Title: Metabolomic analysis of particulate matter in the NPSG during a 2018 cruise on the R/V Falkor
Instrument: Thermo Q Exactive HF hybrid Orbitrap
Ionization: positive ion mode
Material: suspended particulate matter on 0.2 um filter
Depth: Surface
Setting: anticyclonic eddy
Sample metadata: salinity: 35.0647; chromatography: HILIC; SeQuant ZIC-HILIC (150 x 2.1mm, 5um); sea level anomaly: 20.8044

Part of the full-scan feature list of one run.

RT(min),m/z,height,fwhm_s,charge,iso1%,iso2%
20.09,737.780,9.9e4,12,-,-,-
20.10,266.866,2.3e5,31,-,-,-
20.10,675.779,1.3e5,9,-,-,-
20.12,275.940,1.3e5,45,-,-,-
20.13,358.854,3.1e5,32,-,-,-
20.13,80.954,1.8e5,35,-,-,-
20.13,237.110,1.6e5,11,-,-,-
20.13,809.801,1.4e5,4,-,-,-
20.13,252.896,1.3e5,10,-,-,-
20.13,820.789,1.3e5,7,-,-,-
20.13,443.839,1.2e5,18,-,-,-
20.15,725.317,1.3e5,5,-,-,-
20.15,774.795,1.2e5,5,-,-,-
20.16,664.789,2.0e5,25,-,-,-
20.16,111.040,2.0e5,48,-,-,-
20.17,290.910,2.0e5,19,-,-,-
20.17,360.923,1.6e5,19,-,-,-
20.17,454.843,1.5e5,9,-,-,-
20.17,514.833,1.4e5,5,-,-,-
20.17,234.077,1.3e5,8,-,-,-
20.17,736.808,1.2e5,19,-,-,-
20.19,810.770,2.2e5,23,-,-,-
20.20,145.931,2.1e5,42,-,-,-
20.20,560.799,1.5e5,17,-,-,-
20.20,767.310,1.4e5,9,-,-,-
20.20,292.875,1.3e5,8,-,-,-
20.20,504.812,8.7e4,11,-,-,-
20.22,797.807,2.8e5,5,-,-,-
20.22,569.815,2.2e5,24,-,-,-
20.22,98.072,1.2e5,11,-,-,-
20.23,757.789,2.7e5,72,-,-,-
20.23,794.804,2.5e5,56,-,-,-
20.23,736.748,2.5e5,33,-,-,-
20.23,578.833,2.1e5,30,-,-,-
20.23,558.825,1.4e5,12,-,-,-
20.23,652.326,1.0e5,7,-,-,-
20.25,572.807,3.4e5,27,-,-,-
20.25,851.291,1.9e5,14,-,-,-
20.25,458.875,1.9e5,43,-,-,-
20.25,721.777,1.6e5,17,-,-,-
20.25,834.285,1.6e5,12,-,-,-
20.25,294.952,1.5e5,19,-,-,-
20.25,80.050,1.1e5,9,-,-,-
20.26,620.824,3.6e5,9,-,-,-
20.26,776.766,2.9e5,12,-,-,-
20.26,633.786,2.4e5,14,-,-,-
20.26,737.780,2.2e5,11,-,-,-
20.26,821.763,2.1e5,7,-,-,-
20.26,839.800,2.0e5,5,-,-,-
20.26,719.303,1.8e5,11,-,-,-
20.26,90.526,1.5e5,8,-,-,-
20.26,334.898,1.4e5,13,-,-,-
20.26,132.102,1.3e5,11,-,-,-
20.26,613.780,1.3e5,15,-,-,-
20.26,701.802,1.3e5,5,-,-,-
20.28,622.796,2.4e5,11,-,-,-
20.28,629.843,2.3e5,27,-,-,-
20.28,877.747,2.1e5,6,-,-,-
20.28,717.771,1.5e5,21,-,-,-
20.28,740.817,1.3e5,11,-,-,-
20.28,95.086,1.3e5,9,-,-,-
20.28,613.840,1.0e5,11,-,-,-
20.29,591.858,1.4e5,11,-,-,-
20.31,444.855,3.1e5,26,-,-,-
20.31,647.780,2.5e5,14,-,-,-
20.31,773.755,2.0e5,10,-,-,-
20.31,166.046,1.0e5,5,-,-,-
20.32,547.833,2.0e5,33,-,-,-
20.32,560.357,1.9e5,11,-,-,-
20.32,610.803,1.6e5,8,-,-,-
20.32,748.833,1.5e5,7,-,-,-
20.32,290.910,1.4e5,5,-,-,-
20.32,708.812,1.1e5,8,-,-,-
20.32,767.808,1.1e5,6,-,-,-
20.35,778.299,2.1e5,17,-,-,-
20.35,638.777,1.7e5,14,-,-,-
20.35,420.851,1.4e5,13,-,-,-
20.37,824.765,2.6e5,12,-,-,-
20.37,872.770,2.5e5,30,-,-,-
20.37,122.547,1.4e5,9,-,-,-
20.37,809.801,1.1e5,6,-,-,-
20.38,758.727,2.1e5,40,-,-,-
20.38,538.815,1.7e5,10,-,-,-
20.38,163.033,1.5e5,26,-,-,-
20.38,874.305,1.5e5,10,-,-,-
20.38,683.327,1.2e5,10,-,-,-
20.40,895.784,2.5e5,17,-,-,-
20.40,593.329,1.8e5,9,-,-,-
20.43,549.804,2.9e5,14,-,-,-
20.43,684.797,2.5e5,35,-,-,-
20.43,604.318,1.7e5,11,-,-,-
20.43,242.915,1.2e5,14,-,-,-
20.44,129.062,2.1e5,41,-,-,-
20.44,653.796,2.0e5,14,-,-,-
20.44,622.357,1.6e5,4,2,94,-
20.44,64.987,1.1e5,7,-,-,-
20.44,228.940,1.1e5,7,-,-,-
20.45,505.840,2.3e5,62,-,-,-
20.45,128.846,2.3e5,34,-,-,-
20.45,810.770,2.0e5,23,-,-,-
